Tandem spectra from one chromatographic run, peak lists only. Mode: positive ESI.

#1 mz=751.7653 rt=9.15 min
88.1130 33
163.0701 2
264.2676 3
278.2854 2
370.3720 1
610.5301 2
616.6431 1
628.6252 4
634.6374 2
646.6503 19
652.6735 5
664.6535 12
751.7599 100

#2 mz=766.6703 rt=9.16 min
88.1126 16
102.1309 2
167.0696 1
184.0740 6
524.5048 2
538.5305 1
581.5279 2
583.5223 1
619.5071 13
679.5549 8
679.5758 2
706.5120 2
707.4989 2
766.6686 100

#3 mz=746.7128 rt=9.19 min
102.1280 7
165.0902 7
177.0944 3
184.0744 9
191.1085 3
205.1198 5
369.3418 5
427.3581 35
445.3679 24
523.4687 5
711.6263 100
728.6942 8

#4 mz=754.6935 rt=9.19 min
88.1128 36
184.0735 14
381.3090 8
425.3326 15
455.3396 9
523.4678 19
551.5004 35
639.5585 18
692.4437 11
695.4514 25
696.6384 17
696.6620 42
719.5953 51
754.6848 100

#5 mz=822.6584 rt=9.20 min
161.1344 4
184.0711 4
525.3951 14
527.4167 8
549.4457 2
599.5059 37
762.6267 7
762.6673 2
766.4428 2
787.6050 2
804.5663 2
804.7113 3
805.6317 4
822.6565 100

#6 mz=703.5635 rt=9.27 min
184.0732 9
335.2179 5
341.2126 3
369.3545 3
372.1271 1
587.4680 2
614.4657 2
615.4764 20
632.4842 4
643.5460 1
647.5117 2
685.5474 16
686.5559 1
703.5610 100

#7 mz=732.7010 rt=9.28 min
88.1125 14
102.1233 1
184.0722 6
305.2536 2
369.3579 4
431.3398 2
435.3673 1
672.6103 9
672.7137 1
689.0367 2
732.6947 100

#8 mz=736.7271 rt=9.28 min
263.2379 6
437.3627 21
439.3766 100
463.3762 44
465.3940 16
491.4102 24
519.4415 94
521.4554 5
547.4717 25
575.5015 46
603.5303 8
701.5867 7
719.5962 11
736.7263 13

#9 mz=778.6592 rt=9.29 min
88.1138 4
221.0458 10
237.0412 7
369.3499 4
461.2944 6
473.3286 10
491.3384 14
549.4910 4
619.4980 7
725.6182 9
731.5828 4
743.6207 70
761.6278 18
778.6631 100

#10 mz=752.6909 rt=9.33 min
74.0997 1
88.1133 37
369.3434 1
752.6855 100

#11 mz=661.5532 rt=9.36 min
109.1074 4
247.2477 4
264.2681 25
282.2754 7
292.3041 5
293.2181 7
293.3011 14
369.3521 80
643.6490 14
643.6744 3
661.5504 100

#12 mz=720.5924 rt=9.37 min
109.0993 4
135.1201 7
149.0216 19
167.0359 12
184.0756 25
313.1389 24
369.3491 85
391.2917 21
421.3684 9
579.5377 82
685.5729 5
685.6154 11
703.5956 22
720.5840 100

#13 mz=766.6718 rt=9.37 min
88.1129 19
102.1290 4
184.0736 3
581.5234 3
619.5045 7
766.6669 100

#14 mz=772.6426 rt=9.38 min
184.0721 8
297.2786 6
473.3822 6
499.3823 5
501.3978 7
516.3906 2
516.4166 5
549.4871 22
549.5186 2
619.5054 3
695.5922 5
707.4492 3
737.6451 3
772.6423 100

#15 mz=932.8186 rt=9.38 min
88.1126 23
293.2107 16
337.2740 11
603.5405 11
605.5450 38
611.4635 24
621.4853 100
623.5005 74
623.5267 12
631.4934 71
633.5030 45
635.4718 10
897.7549 23
915.7099 56

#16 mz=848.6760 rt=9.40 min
184.0736 12
221.0839 14
222.0869 4
223.0748 5
281.0597 4
295.1012 7
369.1194 14
371.1223 15
527.4076 32
549.3942 4
601.5030 6
625.5286 16
761.5722 21
848.6728 100

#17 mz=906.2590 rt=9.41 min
221.0834 2
281.0529 4
295.0993 1
299.0649 2
326.9519 1
341.0163 5
355.0705 11
415.0366 1
429.0896 17
503.1054 1
651.1539 1
889.2410 2
893.7109 1
906.2593 100

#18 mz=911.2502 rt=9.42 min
358.0644 8
431.0859 10
432.0859 8
575.4995 5
579.5250 5
597.4874 7
598.4905 28
599.5013 33
600.5091 16
601.4847 5
601.5170 18
875.7480 6
893.7087 37
911.2562 100

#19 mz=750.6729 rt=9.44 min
88.1128 19
451.3748 2
453.3917 3
477.3946 2
479.4088 1
491.4170 1
505.4282 1
547.4702 1
561.4890 1
575.5063 2
748.2527 1
750.6726 100

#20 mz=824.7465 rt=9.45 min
161.1317 6
264.2639 4
502.5046 4
520.4985 3
525.3922 32
527.4048 33
601.5157 100
806.7382 22
807.6445 4
824.7446 26

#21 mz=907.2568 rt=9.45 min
221.0926 6
281.0544 3
341.0162 4
342.0134 2
355.0746 8
429.0945 11
430.0806 2
430.1049 4
579.5308 6
615.5194 4
633.5152 6
633.5453 4
890.2492 3
907.2563 100

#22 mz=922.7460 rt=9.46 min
428.3611 8
444.3795 2
457.3651 5
460.3740 4
462.3911 5
515.4061 2
577.5365 3
603.5229 2
617.5168 2
828.7113 6
887.7048 22
887.7378 7
890.7666 9
922.7516 100

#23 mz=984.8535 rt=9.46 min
88.1129 7
184.0690 2
429.4003 1
595.4681 1
673.5167 2
686.5477 2
883.7174 2
924.6483 3
924.7685 1
967.5876 3
967.7223 9
967.7527 1
967.7883 1
984.8415 100

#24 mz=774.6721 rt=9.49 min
88.1133 15
184.0736 13
264.2639 2
282.2741 2
383.3392 2
518.4919 17
575.5573 2
579.5460 2
739.6509 2
756.5243 5
756.5516 19
756.7116 3
757.6329 2
774.6641 100

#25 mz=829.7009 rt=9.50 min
59.0650 4
59.0813 1
184.0739 8
359.1462 1
574.4888 2
646.4807 3
727.4897 3
742.6940 8
811.7747 4
812.4946 1
812.6806 2
812.7693 3
827.1308 3
829.7043 100

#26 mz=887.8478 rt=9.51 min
573.4815 26
574.4923 38
575.4911 44
576.4995 30
591.4899 19
602.5118 18
613.4836 18
786.5969 100
828.6839 20
852.6967 21
870.7090 58
870.7516 30
870.8013 22
887.8607 58

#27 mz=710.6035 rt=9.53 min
311.1640 5
521.4028 5
577.4581 28
633.5231 100

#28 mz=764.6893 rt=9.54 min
102.1284 14
465.3916 10
467.4089 6
491.4130 3
493.4252 20
519.4385 10
521.4531 8
547.4689 18
575.4997 6
579.5362 6
603.5306 2
729.6122 1
747.6593 1
764.6797 100

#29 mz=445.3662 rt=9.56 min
81.0715 8
139.0760 26
149.1306 28
151.0741 7
193.0802 8
217.1160 13
231.1331 14
289.2998 11
341.0090 7
403.3644 11
417.3691 18
427.3514 11
428.3624 10
445.3643 100

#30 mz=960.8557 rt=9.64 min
88.1130 8
599.5123 1
623.5042 2
639.4973 1
647.5090 1
649.5176 17
651.5311 4
673.5235 2
925.7697 1
925.8152 1
943.7375 4
943.7997 3
943.8455 1
960.8505 100

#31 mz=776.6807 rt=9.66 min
88.1138 6
264.2687 6
477.3842 4
479.4164 7
502.5185 5
503.4056 5
553.5177 6
563.5000 4
575.5006 26
716.4285 6
716.4730 6
758.7385 21
758.7627 9
776.6847 100

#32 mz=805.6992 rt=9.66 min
59.0623 12
414.2701 3
491.4104 5
493.4217 12
495.4356 4
519.4497 4
527.4073 3
545.4685 5
573.5000 6
599.5017 9
601.5170 9
622.5054 6
787.7490 9
805.6998 100

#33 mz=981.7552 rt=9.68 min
291.2326 6
655.4884 3
656.4972 7
964.7299 100
981.7614 24

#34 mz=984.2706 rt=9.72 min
281.0587 10
358.0777 6
428.3594 14
429.3665 15
431.0884 7
432.0855 8
445.3629 14
446.3654 6
487.3869 12
488.3783 13
488.4072 6
898.6822 6
966.7425 16
984.2701 100

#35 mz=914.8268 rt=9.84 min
88.1133 4
601.5186 34
602.5225 91
603.5251 100
604.5380 9
605.5396 10
614.4848 4
615.4924 6
617.5078 4
879.7368 3
897.7428 45

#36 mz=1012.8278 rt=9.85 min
88.1143 50
184.0727 29
429.3709 100
430.3783 22
445.3618 22
848.6522 13
848.6702 13
874.6904 11
925.7460 22
952.6484 15
952.6759 64
953.6705 15
976.6785 14
977.6848 21

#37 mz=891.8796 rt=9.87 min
88.1124 11
577.5209 15
578.5257 14
591.5032 7
592.5012 14
602.5259 7
617.5073 8
618.5224 7
804.7715 9
873.6852 31
874.7618 18
874.8204 18
888.8660 9
891.8826 100

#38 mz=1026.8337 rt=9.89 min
88.1147 4
184.0741 3
391.3240 4
429.3716 73
430.3734 8
445.3671 11
446.3720 9
1026.8311 100

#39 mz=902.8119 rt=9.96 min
102.1286 38
573.4888 2
842.7080 2
885.7182 1
885.7497 1
902.8091 100

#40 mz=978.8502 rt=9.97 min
102.1284 27
841.6979 1
943.7946 2
961.8019 2
978.8408 100

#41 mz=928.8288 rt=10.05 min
102.1284 33
603.5345 2
893.6418 1
911.7150 2
911.7526 1
928.8234 100

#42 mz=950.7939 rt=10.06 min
88.1127 17
577.5101 1
600.4966 1
601.5001 1
653.5269 1
774.6475 1
829.6982 4
915.8317 3
932.8491 1
933.7490 3
933.7826 1
933.8186 2
947.7581 2
950.7908 100

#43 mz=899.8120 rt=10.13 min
576.4993 5
577.5079 4
597.4875 5
598.4911 23
599.4945 53
600.5018 77
601.5096 91
602.5149 93
603.5246 53
604.5272 40
626.5139 5
864.7427 11
881.7513 5
882.7510 100

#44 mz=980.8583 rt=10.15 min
102.1289 42
291.2295 2
655.4918 2
963.7273 16
980.8549 100

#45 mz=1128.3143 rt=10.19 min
221.0814 4
239.1041 1
281.0497 3
295.1034 1
299.0551 1
341.0192 2
355.0703 10
429.0870 13
503.0931 2
503.1187 2
1040.9111 1
1092.8635 1
1111.2963 3
1128.3159 100

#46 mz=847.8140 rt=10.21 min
547.4711 49
548.4747 71
549.4858 80
550.4885 100
552.5072 7
573.4864 62
574.4896 88
575.5012 55
576.5042 83
578.5223 8
601.5183 43
602.5212 80
812.7201 8
830.7297 38

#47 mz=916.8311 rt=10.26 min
88.1133 21
603.5323 5
605.5463 37
617.5129 2
899.7609 6
916.8224 100

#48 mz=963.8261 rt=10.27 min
59.0629 29
599.5038 12
601.5250 14
663.4254 5
877.6791 5
877.7388 19
878.7238 100
878.7852 6
903.7255 4
903.7680 4
919.6587 29
919.6940 10
928.8212 10
960.5314 5

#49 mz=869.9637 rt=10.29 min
184.0743 19
250.2474 6
264.2638 4
265.2547 7
570.5576 26
572.5797 32
588.5820 7
596.4904 7
782.5542 55
782.5764 100
846.7250 12
852.8089 16

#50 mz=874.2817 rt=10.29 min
263.2367 3
573.4869 13
574.4904 27
575.5018 55
576.5051 100
577.5159 13
578.5208 24
599.5024 35
600.5055 79
601.5171 7
602.5205 15
838.7341 6
856.7446 37

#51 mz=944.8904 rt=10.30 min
88.1134 100
89.1165 20
102.1283 39
601.5171 4

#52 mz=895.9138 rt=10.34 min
88.1130 100
89.1164 24
116.1448 16
575.5074 11
576.5083 12
577.5099 16
579.5097 18
579.5381 15
580.5345 12
598.5878 31
600.6059 12
808.5928 38
860.6972 15
878.7991 15

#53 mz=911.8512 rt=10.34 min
563.5000 9
564.5045 12
589.5166 58
590.5212 100
592.5376 14
612.5048 15
613.5165 11
613.6069 10
614.5197 22
623.4995 11
624.5049 29
631.6185 16
893.8485 69
894.7587 53

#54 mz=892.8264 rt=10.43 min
88.1121 13
551.5023 9
575.3873 5
577.5123 8
577.5228 6
605.5451 6
827.6646 6
857.6765 4
857.7126 13
857.7667 6
875.6951 2
875.7284 5
875.8683 8
892.8237 100

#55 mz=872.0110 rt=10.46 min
184.0697 18
572.5743 51
574.4942 17
574.5864 48
576.5015 30
597.4814 14
598.4877 14
598.5874 22
599.4928 14
600.6156 16
784.5786 100
854.7344 19
854.8190 33
854.8709 29

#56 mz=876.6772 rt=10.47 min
263.2360 4
575.5016 36
576.5056 94
577.5110 96
578.5206 88
579.5236 65
601.5171 33
602.5209 100
603.5247 83
604.5359 7
605.5397 5
841.7520 3
858.7581 6
859.7633 18

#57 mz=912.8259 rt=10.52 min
264.2684 15
269.2262 4
287.2375 6
327.2877 3
589.5175 6
591.5323 67
599.5021 4
613.5179 16
614.6215 18
615.5348 5
625.5178 17
639.5309 5
894.8585 100
895.7737 16

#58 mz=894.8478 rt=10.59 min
88.1131 24
551.4990 7
552.5023 4
577.5135 4
578.5062 3
587.5264 2
589.5116 8
591.5391 6
601.5140 5
601.5340 4
603.5350 3
615.5442 2
859.7071 3
894.8409 100

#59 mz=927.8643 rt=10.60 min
577.5164 30
578.5189 50
603.5320 27
604.5359 48
605.5475 53
606.5513 100
625.5134 26
626.5220 48
627.5328 46
628.5352 89
630.5543 16
653.5461 26
654.5524 57
910.7904 100

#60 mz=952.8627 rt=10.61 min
315.2688 9
339.2905 5
341.2938 5
577.5214 18
601.5178 6
603.5333 78
605.5468 22
629.5552 7
651.5316 44
653.5500 100
655.5649 30
679.5638 27
917.7949 6
935.8042 84

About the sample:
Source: Homo sapiens
Study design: Plasma lipidomics of patients with metabolic syndrome across several clinic visits, compared with control subjects. Pooled plasma, experiment pools and lipid standards serve as quality controls.
Time: visit 4
Clinical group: metabolic syndrome
Material: plasma
Dataset: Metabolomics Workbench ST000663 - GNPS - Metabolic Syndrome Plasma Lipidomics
